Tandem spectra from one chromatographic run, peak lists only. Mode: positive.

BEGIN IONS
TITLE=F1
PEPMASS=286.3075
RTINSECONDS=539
109.0930 5
268.2999 4
284.2929 100
284.3546 4
286.3088 73
END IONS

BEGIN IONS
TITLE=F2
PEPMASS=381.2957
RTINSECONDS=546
106.9458 3
107.9982 4
109.0966 4
111.1189 4
145.9393 3
242.8439 3
277.2483 3
320.1470 3
338.3327 4
378.8020 3
379.1934 3
379.2321 6
379.7866 3
381.2968 100
END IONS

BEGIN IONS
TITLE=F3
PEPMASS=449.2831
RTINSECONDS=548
223.1195 8
232.8985 8
242.9246 9
243.9480 9
287.1448 9
310.9091 9
313.2226 9
315.2231 8
333.2122 12
381.2961 100
382.3047 14
383.2934 9
400.7979 8
402.8286 10
END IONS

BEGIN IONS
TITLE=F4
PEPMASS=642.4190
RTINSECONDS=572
139.0756 10
158.9601 11
174.1273 10
210.1117 10
226.9491 11
227.9459 9
289.0976 10
289.2025 9
446.8958 10
626.8173 12
639.3799 13
639.9404 10
640.4470 20
642.4214 100
END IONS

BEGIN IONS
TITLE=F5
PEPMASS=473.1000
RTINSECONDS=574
172.1130 25
173.1259 4
174.1039 4
201.8656 5
226.9479 7
262.9073 5
286.0419 7
288.0183 5
288.1246 5
340.8389 4
430.9768 4
471.1052 100
471.3311 8
473.1029 64
END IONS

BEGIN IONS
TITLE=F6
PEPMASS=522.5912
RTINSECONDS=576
154.9744 7
184.8868 11
186.8976 7
210.9152 7
263.1205 10
270.3204 7
320.8628 7
331.2508 9
359.4067 9
382.3136 9
489.2920 8
520.1624 8
520.5754 18
522.5972 100
END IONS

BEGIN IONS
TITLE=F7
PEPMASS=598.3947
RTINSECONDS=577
200.9583 6
209.1261 6
226.9459 22
236.1295 8
294.9477 7
362.9268 13
414.7887 9
535.3174 7
554.9084 7
569.3054 7
596.3561 7
596.4134 6
596.4534 6
598.3974 100
END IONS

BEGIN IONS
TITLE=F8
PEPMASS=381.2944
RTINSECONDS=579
158.9624 7
255.2534 8
342.8731 6
379.3139 7
381.2965 100
END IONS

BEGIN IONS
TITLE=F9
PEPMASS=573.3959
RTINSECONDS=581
158.9636 76
226.9442 100
232.1338 93
235.1334 90
301.2072 66
320.1791 63
360.2661 71
389.8560 76
430.9140 88
439.1497 64
461.8628 64
493.7138 66
570.8592 68
571.3016 64
END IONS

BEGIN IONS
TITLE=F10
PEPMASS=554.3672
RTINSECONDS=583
216.9200 8
257.2766 11
300.9013 7
343.2491 8
420.8915 8
446.8918 10
462.3043 9
488.9137 7
506.2106 8
510.7751 8
551.3276 8
551.3650 8
552.3890 8
554.3713 100
END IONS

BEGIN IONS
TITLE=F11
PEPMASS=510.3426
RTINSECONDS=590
220.9358 10
256.2982 8
283.3172 8
306.8840 7
364.2034 8
413.2634 8
449.7970 7
465.5167 8
499.3483 8
507.7494 8
508.3820 9
508.4843 10
508.5816 55
510.3446 100
END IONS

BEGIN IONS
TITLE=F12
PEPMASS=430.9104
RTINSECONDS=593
135.0494 6
140.9576 7
152.8138 6
158.9627 36
172.1216 7
226.9532 100
228.9613 7
263.1266 7
320.8675 10
344.7781 6
369.2417 6
389.2992 6
410.2378 9
429.2759 7
END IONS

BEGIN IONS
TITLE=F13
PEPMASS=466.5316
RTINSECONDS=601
158.9643 1
171.9493 1
172.1164 1
226.9539 2
242.2792 2
243.2882 1
330.8664 1
402.0550 1
405.8513 1
421.3497 1
425.8763 1
463.2812 1
464.5356 2
466.5346 100
END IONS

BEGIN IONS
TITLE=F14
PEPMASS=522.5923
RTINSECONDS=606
156.9848 8
182.8968 7
252.8780 11
320.8628 24
367.2050 9
389.8481 10
434.8433 8
488.3506 11
502.0184 8
515.8929 8
517.9111 7
520.3481 8
520.5836 19
522.5945 100
END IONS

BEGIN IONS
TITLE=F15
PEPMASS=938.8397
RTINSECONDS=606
158.9636 6
159.1167 7
226.9477 10
259.9137 6
278.2068 7
362.9271 6
375.9794 7
464.4847 8
466.1591 7
466.5331 100
467.5378 36
468.5402 15
634.8628 7
938.8276 12
END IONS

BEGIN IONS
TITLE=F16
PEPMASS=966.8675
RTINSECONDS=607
226.9467 14
362.2029 5
423.8895 6
430.9073 7
493.5462 6
494.5639 100
495.2958 63
495.5683 40
496.3029 19
496.5693 7
497.2963 6
676.7215 5
830.7396 9
966.8765 13
END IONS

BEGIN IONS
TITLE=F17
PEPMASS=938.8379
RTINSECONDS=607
158.9626 9
184.8857 7
226.9499 17
320.8591 13
466.5337 100
467.5353 50
468.5410 16
613.2611 7
628.9254 8
634.8658 8
839.3655 8
861.7421 8
872.7674 8
938.8368 14
END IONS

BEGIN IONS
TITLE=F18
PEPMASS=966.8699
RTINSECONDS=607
158.9658 13
226.9513 19
448.8450 8
492.5474 10
494.5625 100
495.0316 9
495.2953 83
495.5661 72
496.2999 21
496.5775 12
694.8411 9
849.4174 9
946.7430 9
966.8749 15
END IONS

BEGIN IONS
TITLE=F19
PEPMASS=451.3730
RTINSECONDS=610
153.0620 6
190.9842 6
209.1319 5
214.2517 5
229.0028 5
232.0974 5
249.9137 6
313.9311 5
358.7415 5
380.9241 5
381.3001 7
382.2996 12
413.2639 17
451.3746 100
END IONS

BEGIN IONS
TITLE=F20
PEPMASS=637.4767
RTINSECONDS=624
158.9633 11
226.9517 75
227.9532 10
277.1436 7
294.9402 8
351.3065 9
362.9238 51
383.2537 26
384.2489 7
430.9131 14
498.9052 13
611.4379 7
614.7349 9
637.4821 100
END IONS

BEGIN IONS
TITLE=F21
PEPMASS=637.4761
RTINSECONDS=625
158.9630 20
226.9524 43
227.9599 8
282.2766 6
285.1496 6
362.9283 28
364.9325 9
383.2557 30
384.2621 6
430.9135 33
432.9209 10
498.9070 7
566.8787 10
637.4788 100
END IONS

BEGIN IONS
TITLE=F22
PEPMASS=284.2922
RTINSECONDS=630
79.9724 5
112.1111 5
148.0261 5
217.0716 5
243.8831 5
266.2565 5
282.2744 7
284.2937 100
END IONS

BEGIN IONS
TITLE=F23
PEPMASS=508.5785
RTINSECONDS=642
158.9659 5
159.9713 4
180.0411 5
226.9504 17
257.3047 4
306.8927 8
374.9223 3
395.2303 5
412.9375 4
441.2958 16
466.5067 4
475.2960 4
506.5600 9
508.5789 100
END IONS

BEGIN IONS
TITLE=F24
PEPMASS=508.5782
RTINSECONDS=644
133.9846 4
158.9758 4
226.9473 13
305.0300 5
308.8903 6
370.3270 4
371.1722 4
377.7910 4
441.2923 9
443.2987 4
465.5268 4
474.2462 4
506.5604 7
508.5795 100
END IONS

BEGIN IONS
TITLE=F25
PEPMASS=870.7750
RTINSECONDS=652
158.9636 22
226.9502 100
250.8876 10
294.9424 10
362.9236 14
430.9160 36
442.8500 9
498.8978 13
566.8871 26
567.8925 9
568.3764 8
616.3930 14
734.8063 8
808.6498 9
END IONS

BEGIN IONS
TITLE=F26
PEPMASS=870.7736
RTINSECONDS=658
158.9616 22
226.9496 100
226.9976 10
258.9033 9
362.9244 14
430.9120 29
441.2941 10
455.3238 9
498.8995 13
510.8094 11
566.8795 20
632.6893 12
782.7471 12
868.8121 10
END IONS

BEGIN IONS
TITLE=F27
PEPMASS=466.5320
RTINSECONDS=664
158.9626 4
226.9476 7
242.2799 8
253.8762 5
268.3357 5
318.7976 5
330.2710 4
353.7851 5
464.5129 11
466.5326 100
END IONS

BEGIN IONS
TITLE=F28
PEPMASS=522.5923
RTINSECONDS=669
166.0933 3
184.8918 6
221.9110 3
226.9539 6
320.8652 3
348.2190 3
388.8522 3
389.8592 4
430.2443 3
430.9117 5
456.8390 4
478.9876 3
520.5810 13
522.5947 100
END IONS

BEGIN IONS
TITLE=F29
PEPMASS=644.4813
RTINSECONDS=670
226.9547 13
276.0961 8
307.8842 8
340.3565 9
343.2230 9
371.1493 8
379.8719 9
390.2612 100
391.2616 18
430.9216 8
466.5459 8
517.3925 9
577.4451 8
644.4824 16
END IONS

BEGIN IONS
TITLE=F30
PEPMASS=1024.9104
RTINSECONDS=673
158.9649 5
216.9203 4
226.9497 15
243.9468 5
294.9414 4
439.5074 4
490.8224 4
494.5646 100
495.5686 38
496.5762 13
543.4122 4
797.7625 5
956.1893 4
1024.9216 5
END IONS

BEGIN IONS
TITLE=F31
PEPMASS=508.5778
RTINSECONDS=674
168.1386 4
247.1333 4
256.2590 5
283.2219 4
303.0970 4
324.8754 5
386.7883 4
412.8161 5
444.8651 4
453.7886 4
471.7892 4
492.4358 5
506.5564 19
508.5798 100
END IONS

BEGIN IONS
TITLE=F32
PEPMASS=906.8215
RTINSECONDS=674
158.9859 12
226.9492 100
362.9245 26
430.9118 27
461.2340 9
494.5648 13
498.9204 14
566.8858 12
576.2685 10
634.8709 26
702.8682 18
770.8516 20
838.8446 10
904.5706 15
END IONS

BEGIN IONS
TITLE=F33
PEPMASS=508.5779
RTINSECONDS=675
153.0575 5
190.9325 4
226.9548 9
228.8408 5
238.9523 5
256.3108 4
257.3027 4
268.3016 4
270.3116 8
469.3326 4
472.2439 5
474.3007 9
506.5618 15
508.5818 100
END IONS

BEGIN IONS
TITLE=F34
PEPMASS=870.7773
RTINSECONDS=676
158.9607 24
174.9508 11
226.9503 100
294.9389 15
362.9260 11
430.9132 20
446.9139 12
498.9013 19
566.8903 29
702.8785 19
770.8525 17
841.0198 14
867.5457 15
868.5697 12
END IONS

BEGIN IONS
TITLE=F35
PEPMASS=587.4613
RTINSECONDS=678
158.9714 3
218.9211 2
235.1399 3
252.8806 2
337.2177 2
359.2549 19
360.2613 7
411.7466 3
425.1823 2
474.9331 3
541.7106 3
583.8732 2
585.3747 2
587.4664 100
END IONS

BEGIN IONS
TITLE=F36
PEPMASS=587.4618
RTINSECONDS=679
216.9289 1
226.9581 1
228.9642 1
233.1116 1
243.9417 2
283.3366 1
352.9011 1
359.2544 21
360.2617 3
361.2626 2
430.9246 2
472.9268 1
576.9680 2
587.4642 100
END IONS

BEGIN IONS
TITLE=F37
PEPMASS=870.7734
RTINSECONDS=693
192.0256 9
216.9435 10
226.9515 100
227.9597 11
354.8996 20
362.9301 17
430.9102 14
494.5745 19
498.8995 22
566.8898 29
634.8685 12
702.8638 20
867.5655 13
868.5587 14
END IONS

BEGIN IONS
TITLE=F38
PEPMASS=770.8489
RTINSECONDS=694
158.9642 34
226.9513 100
227.9580 17
263.9083 11
294.9518 11
301.2103 12
362.9258 43
364.9283 11
430.9103 63
437.1381 17
498.8978 38
566.8905 29
634.8764 30
635.8722 10
END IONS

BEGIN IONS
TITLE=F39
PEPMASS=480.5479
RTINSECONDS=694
158.9613 5
210.1148 7
243.2880 5
254.2866 6
256.2626 5
266.9857 5
270.2772 5
270.3230 5
282.3157 6
340.3608 5
367.2857 6
441.2861 6
478.5303 5
480.5463 100
END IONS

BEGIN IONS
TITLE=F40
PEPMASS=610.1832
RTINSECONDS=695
281.0493 30
282.3166 33
323.2068 24
336.9225 45
356.0695 38
359.2566 100
360.2570 27
415.0243 23
439.1504 20
472.3643 27
523.4163 23
608.6105 29
608.6754 35
610.1763 23
END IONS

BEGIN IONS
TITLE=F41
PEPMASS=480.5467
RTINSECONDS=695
174.9397 3
215.2112 4
252.8801 3
256.2996 7
257.2987 4
324.8328 4
362.9191 5
384.2408 3
417.2485 3
441.3028 10
478.3214 5
478.4477 4
478.5298 5
480.5480 100
END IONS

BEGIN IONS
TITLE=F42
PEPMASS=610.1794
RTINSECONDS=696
221.0844 36
239.0977 34
267.0000 22
282.3132 33
285.1347 26
303.0143 23
336.9378 22
359.2566 100
360.2542 47
498.9149 26
520.5915 25
606.6996 23
608.6729 32
610.1867 60
END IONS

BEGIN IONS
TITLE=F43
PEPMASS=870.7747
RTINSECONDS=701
226.9509 100
292.9648 11
294.9379 18
362.9250 22
423.1604 12
430.9133 25
494.5663 15
498.9006 18
566.8939 28
592.9050 11
634.8699 18
646.8368 13
702.8618 14
867.5500 14
END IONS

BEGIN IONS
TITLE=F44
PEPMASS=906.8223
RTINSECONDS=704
158.9635 18
226.9496 100
294.9372 16
362.9221 56
364.9186 10
430.9156 36
494.5646 12
498.8926 19
566.8851 17
634.8699 28
635.8724 11
702.8564 24
770.8480 39
771.8420 9
END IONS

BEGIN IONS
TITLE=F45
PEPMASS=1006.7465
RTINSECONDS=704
90.9742 12
158.9593 7
226.9474 100
294.9393 7
332.9092 8
362.9201 13
430.9097 17
431.9153 12
498.9072 18
567.2388 7
634.8794 18
702.8588 11
838.8233 8
838.8796 9
END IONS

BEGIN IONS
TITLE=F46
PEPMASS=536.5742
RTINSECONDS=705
156.0931 9
175.9440 8
199.2069 8
200.9580 9
206.1174 8
278.8776 9
282.3217 9
284.2963 8
303.1595 8
330.8870 9
422.1494 9
533.5758 11
534.5621 10
536.5785 100
END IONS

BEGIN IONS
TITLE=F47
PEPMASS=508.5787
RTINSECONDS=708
200.9559 6
239.1491 5
256.3022 7
270.3101 5
272.3264 4
372.1655 4
384.9014 4
439.1507 5
451.8120 4
472.7627 4
506.4174 4
506.5661 12
506.6728 5
508.5812 100
END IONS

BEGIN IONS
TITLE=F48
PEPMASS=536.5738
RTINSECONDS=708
131.0069 8
158.9640 13
163.9460 10
201.1591 8
270.3232 11
284.2920 15
284.8297 7
336.8195 8
363.9445 8
427.3686 8
432.9248 8
485.1989 8
534.3472 14
536.5788 100
END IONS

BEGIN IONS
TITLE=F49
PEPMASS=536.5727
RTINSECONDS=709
227.9736 4
230.9252 4
264.1535 4
284.2964 4
307.8212 4
326.3374 4
362.9286 6
430.9024 5
533.2880 4
533.8305 7
534.3484 4
534.5067 5
534.5736 6
536.5746 100
END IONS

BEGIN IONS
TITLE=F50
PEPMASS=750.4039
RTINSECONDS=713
226.9489 20
385.1772 8
388.2183 9
495.5721 13
693.3469 10
695.3501 21
709.3765 100
710.3813 59
710.4595 9
711.3759 54
712.3816 21
713.3893 13
746.8413 17
747.8477 13
END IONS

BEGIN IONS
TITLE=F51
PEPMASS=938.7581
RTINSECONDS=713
158.9600 10
208.0678 11
226.9496 100
256.9568 14
309.1842 13
362.9214 22
430.9118 19
494.5632 11
498.9031 28
498.9630 16
502.8741 10
634.8740 28
634.9747 10
702.8605 23
END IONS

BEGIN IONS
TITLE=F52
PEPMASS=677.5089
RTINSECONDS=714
158.9646 6
200.9527 5
227.9648 4
237.1797 4
245.2350 4
312.9128 4
363.9400 5
393.2313 4
427.2690 4
430.9053 6
436.2599 4
606.8912 5
642.4154 4
677.5117 100
END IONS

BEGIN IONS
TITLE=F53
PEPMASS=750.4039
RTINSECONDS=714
226.9514 13
475.5398 4
494.5664 4
653.3451 3
654.3214 4
693.3460 7
709.3807 100
710.3853 42
711.3786 52
712.3839 22
746.8463 5
747.8513 9
748.8473 5
750.4099 3
END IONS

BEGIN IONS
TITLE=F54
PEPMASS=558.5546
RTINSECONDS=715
158.9639 8
216.9205 12
235.1311 9
239.7591 7
319.2086 6
326.2992 10
353.0915 7
399.0956 6
448.9739 7
460.4415 8
467.5455 9
487.3895 8
555.8394 7
558.5571 100
END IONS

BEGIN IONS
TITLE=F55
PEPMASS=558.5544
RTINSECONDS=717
158.9590 14
201.0603 10
226.9585 20
235.1248 8
274.1820 9
352.0074 9
422.8792 8
430.9231 14
492.3758 9
516.4459 10
526.8102 10
555.3389 9
556.7912 9
558.5581 100
END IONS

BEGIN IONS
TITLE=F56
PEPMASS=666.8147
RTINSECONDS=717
130.1631 9
158.9590 16
226.9518 100
311.2924 15
362.9236 31
363.9445 9
377.2551 8
415.2598 15
430.9082 20
498.9086 16
511.5647 10
601.4620 8
636.4025 9
664.4295 8
END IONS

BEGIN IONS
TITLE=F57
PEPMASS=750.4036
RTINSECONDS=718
695.3500 3
709.3824 100
710.3854 50
711.3840 50
712.3820 21
713.3875 3
END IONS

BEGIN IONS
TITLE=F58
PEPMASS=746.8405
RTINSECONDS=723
693.3475 6
709.3806 100
710.3839 41
711.3784 15
END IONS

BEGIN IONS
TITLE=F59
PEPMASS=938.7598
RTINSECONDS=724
158.9622 12
226.9510 100
260.8866 9
277.1755 39
278.1426 8
311.9343 9
313.2821 10
362.9202 19
430.9089 13
537.2266 10
546.2443 9
566.8811 14
634.8724 16
702.8506 14
END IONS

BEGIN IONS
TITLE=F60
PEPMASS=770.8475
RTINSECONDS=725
108.0777 21
147.1140 13
158.9619 13
226.9501 100
345.1562 17
362.9225 27
363.9204 10
430.9083 31
473.0643 29
498.8987 16
499.8956 15
566.8828 18
634.8712 37
702.8518 20
END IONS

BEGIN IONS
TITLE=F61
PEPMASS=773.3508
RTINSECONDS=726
108.0785 26
158.9643 37
226.9503 100
294.9377 13
362.9220 42
401.2148 17
417.0060 28
430.9074 38
473.0705 28
474.0708 25
498.8936 51
566.8836 27
634.8792 17
773.3488 77
END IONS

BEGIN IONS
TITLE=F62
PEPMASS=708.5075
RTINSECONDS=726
383.1946 13
439.2640 28
440.2702 19
495.3354 96
496.3372 40
551.4047 55
552.4111 29
607.4766 40
608.4700 14
663.5441 100
664.5533 44
665.5530 31
705.5230 31
706.5199 12
END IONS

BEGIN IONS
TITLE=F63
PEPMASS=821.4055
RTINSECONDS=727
158.1362 6
161.1305 13
163.0117 6
164.1634 10
226.9809 24
362.9812 8
430.9735 8
498.9792 7
567.0270 5
685.5309 100
685.6903 6
686.5349 47
687.4413 6
687.5447 13
END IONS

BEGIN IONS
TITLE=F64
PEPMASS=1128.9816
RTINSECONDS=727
158.9880 29
226.9828 100
227.9878 27
430.9753 38
457.1066 29
464.1468 28
465.2152 28
465.3569 27
597.3978 27
663.3993 29
670.7200 28
685.5273 31
685.6434 31
799.9826 28
END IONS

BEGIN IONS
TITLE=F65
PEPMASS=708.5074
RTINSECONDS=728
226.9840 9
439.2668 15
440.2637 9
495.3368 78
496.3390 16
551.4072 28
552.4098 13
607.4777 16
608.4776 8
663.5478 100
664.5530 51
665.5590 13
704.5337 6
705.5354 10
END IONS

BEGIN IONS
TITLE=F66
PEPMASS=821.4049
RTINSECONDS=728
158.9870 8
161.1308 15
162.1495 7
164.1404 6
226.9845 20
285.1462 6
286.8833 6
527.6630 6
685.5333 100
686.5424 38
687.5389 18
688.5533 7
692.9480 7
778.6810 6
END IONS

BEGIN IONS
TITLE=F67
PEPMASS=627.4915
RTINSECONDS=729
184.8859 9
226.9481 11
247.2399 8
259.1294 11
311.3022 20
340.3495 13
340.3931 8
373.2694 52
374.2721 20
375.2798 8
520.5757 8
624.6230 14
624.6706 13
627.4956 100
END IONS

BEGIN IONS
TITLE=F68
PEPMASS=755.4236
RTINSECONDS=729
226.9514 5
685.4333 48
686.4360 15
687.4435 6
695.3498 5
696.3481 5
710.3837 42
711.3790 100
712.3823 65
713.3846 18
714.3848 3
752.4103 4
753.4242 8
END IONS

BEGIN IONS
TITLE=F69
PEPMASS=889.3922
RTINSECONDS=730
146.1142 9
154.0015 8
158.9627 20
216.9284 8
226.9511 100
227.1269 8
229.1033 8
242.9230 12
430.9076 16
498.9081 8
514.8985 8
685.4472 11
687.4324 12
886.5700 12
END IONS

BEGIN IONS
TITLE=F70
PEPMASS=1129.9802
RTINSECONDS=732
226.9452 23
362.9254 18
430.9107 20
430.9789 8
466.5323 100
467.5365 48
468.5435 10
498.8910 9
597.0502 10
719.8914 8
787.8569 8
817.8298 11
829.7922 8
904.5632 11
END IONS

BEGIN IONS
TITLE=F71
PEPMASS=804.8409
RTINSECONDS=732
143.1204 5
146.1171 100
158.9655 9
226.9048 5
226.9513 40
313.1200 5
362.9288 19
430.9105 8
498.8922 6
499.8966 9
566.8907 7
634.8708 9
702.8740 6
710.3787 5
END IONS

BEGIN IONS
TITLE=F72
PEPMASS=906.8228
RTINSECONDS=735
158.9606 11
226.9502 100
227.9492 17
294.9413 11
362.9246 24
430.9084 14
498.8924 10
566.8854 19
634.8748 27
635.8707 9
702.8599 9
770.8450 20
838.8323 12
839.8354 7
END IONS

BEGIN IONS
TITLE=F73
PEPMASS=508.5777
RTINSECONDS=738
112.1472 7
158.9636 8
254.2856 6
266.0884 7
268.3073 6
270.2768 7
284.2985 7
291.2368 6
306.1684 6
370.1822 6
441.2943 9
492.5116 6
506.5378 13
508.5800 100
END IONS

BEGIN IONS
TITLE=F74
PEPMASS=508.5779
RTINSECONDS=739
158.9607 8
162.9401 7
226.9484 8
242.3039 7
256.2960 10
257.2949 8
271.3177 8
320.8767 9
369.1633 8
372.1599 8
505.5078 9
506.4627 8
506.5552 13
508.5796 100
END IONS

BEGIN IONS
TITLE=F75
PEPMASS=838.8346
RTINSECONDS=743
158.9648 15
226.9508 100
294.9363 9
362.9282 28
363.9294 7
430.9123 16
430.9757 6
498.8944 12
566.8894 32
567.8852 6
634.8793 23
702.8660 33
703.8690 11
770.8574 12
END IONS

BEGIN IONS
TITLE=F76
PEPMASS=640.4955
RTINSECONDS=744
140.9621 11
158.9603 16
160.1075 9
191.1439 10
226.9534 23
243.9420 10
257.1839 18
383.2555 50
384.2584 18
483.5334 11
637.3406 13
637.4969 15
638.6621 11
640.4973 100
END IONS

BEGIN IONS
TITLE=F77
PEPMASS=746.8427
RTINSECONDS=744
158.9687 5
226.9517 8
467.5399 4
540.8903 4
540.9273 3
566.8908 4
677.5226 7
693.3472 11
694.3588 4
706.5142 4
709.3793 100
710.3830 34
711.3782 20
746.8486 13
END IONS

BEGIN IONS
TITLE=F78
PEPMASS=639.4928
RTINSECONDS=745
158.9643 5
164.1078 3
226.9485 10
295.9482 4
363.9388 5
366.9092 4
383.2554 19
384.2576 8
432.9178 5
437.1488 5
636.3839 7
636.6231 4
637.3766 4
639.4903 100
END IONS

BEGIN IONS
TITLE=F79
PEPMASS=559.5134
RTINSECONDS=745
148.9352 7
158.9627 9
216.1073 7
226.9493 8
230.9295 6
296.3387 8
320.8756 7
353.1032 7
354.9119 7
362.9201 6
516.5023 6
516.5450 6
526.8057 6
559.5140 100
END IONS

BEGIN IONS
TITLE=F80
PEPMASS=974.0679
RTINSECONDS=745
158.9671 12
226.9501 66
362.9221 34
430.9071 22
494.5615 100
495.5643 39
496.5574 15
498.8945 8
566.8813 14
634.8692 12
702.8649 40
770.8479 10
838.8282 17
906.8216 12
END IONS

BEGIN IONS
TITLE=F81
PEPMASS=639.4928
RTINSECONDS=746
158.9630 5
177.1175 4
220.1824 3
226.9497 13
228.9457 4
233.1122 4
256.1794 12
257.1844 10
383.2557 44
384.2613 16
430.9126 3
513.4282 5
637.5176 4
639.4926 100
END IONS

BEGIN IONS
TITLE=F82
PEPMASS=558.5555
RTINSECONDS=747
158.9630 8
216.9283 13
226.9481 12
242.0067 7
281.2956 8
286.9081 8
322.3152 7
352.8954 12
354.8966 7
381.3079 8
434.8922 8
451.0445 8
555.3290 9
558.5549 100
END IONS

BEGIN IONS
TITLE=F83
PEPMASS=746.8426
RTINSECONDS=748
158.9564 4
226.9503 14
252.8807 4
362.9254 6
430.9196 5
547.7683 4
608.8702 5
693.3510 8
694.3502 4
709.3816 100
710.3871 37
711.3782 22
744.8224 4
746.8494 13
END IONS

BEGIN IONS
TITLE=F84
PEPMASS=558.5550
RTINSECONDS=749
158.9635 12
216.9180 7
226.9482 19
227.9583 8
285.9313 7
352.8944 18
353.8942 7
354.8947 7
420.8929 10
422.8710 7
472.9338 7
548.4324 6
556.4731 11
558.5566 100
END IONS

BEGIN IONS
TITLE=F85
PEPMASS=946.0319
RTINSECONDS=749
158.9604 24
226.9486 77
362.9222 20
420.8659 10
430.9137 11
466.5321 100
467.5337 33
480.5174 11
481.1412 11
498.9081 17
676.8602 10
841.8123 10
881.3734 12
943.5856 12
END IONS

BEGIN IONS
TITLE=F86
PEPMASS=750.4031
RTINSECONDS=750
226.9501 8
362.9240 9
430.9180 5
631.4156 5
685.4366 5
693.3432 8
709.3799 100
710.3787 52
710.4516 6
711.3776 48
712.3799 24
713.3759 6
746.8471 5
747.8565 5
END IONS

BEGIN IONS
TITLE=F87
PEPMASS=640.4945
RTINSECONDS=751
180.9877 14
226.9474 23
256.1746 18
257.1844 11
317.2081 12
333.0627 12
338.9035 11
379.9102 11
383.2511 100
384.2544 27
431.3436 22
432.3460 17
513.4854 13
640.4968 84
END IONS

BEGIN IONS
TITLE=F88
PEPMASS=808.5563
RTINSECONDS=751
146.1175 100
147.1205 14
158.9629 30
200.9624 10
226.9505 32
230.9250 7
243.9421 8
257.1164 10
362.9239 24
388.8721 9
430.9122 12
498.9080 10
566.8956 8
770.8625 15
END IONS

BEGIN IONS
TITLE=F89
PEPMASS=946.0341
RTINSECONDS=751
226.9507 43
245.0663 8
362.9218 10
404.9200 11
430.9055 13
466.5296 100
467.5408 31
498.8989 13
596.9578 9
679.0421 10
848.3101 8
921.7767 9
941.6854 10
943.8066 10
END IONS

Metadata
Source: Cyanobacteria
Acquired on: maXis
Preparation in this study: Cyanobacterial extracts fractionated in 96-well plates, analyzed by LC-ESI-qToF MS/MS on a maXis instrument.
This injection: method: LC-ESI-qToF MS/MS, maXis
Title: Cyanobacteria
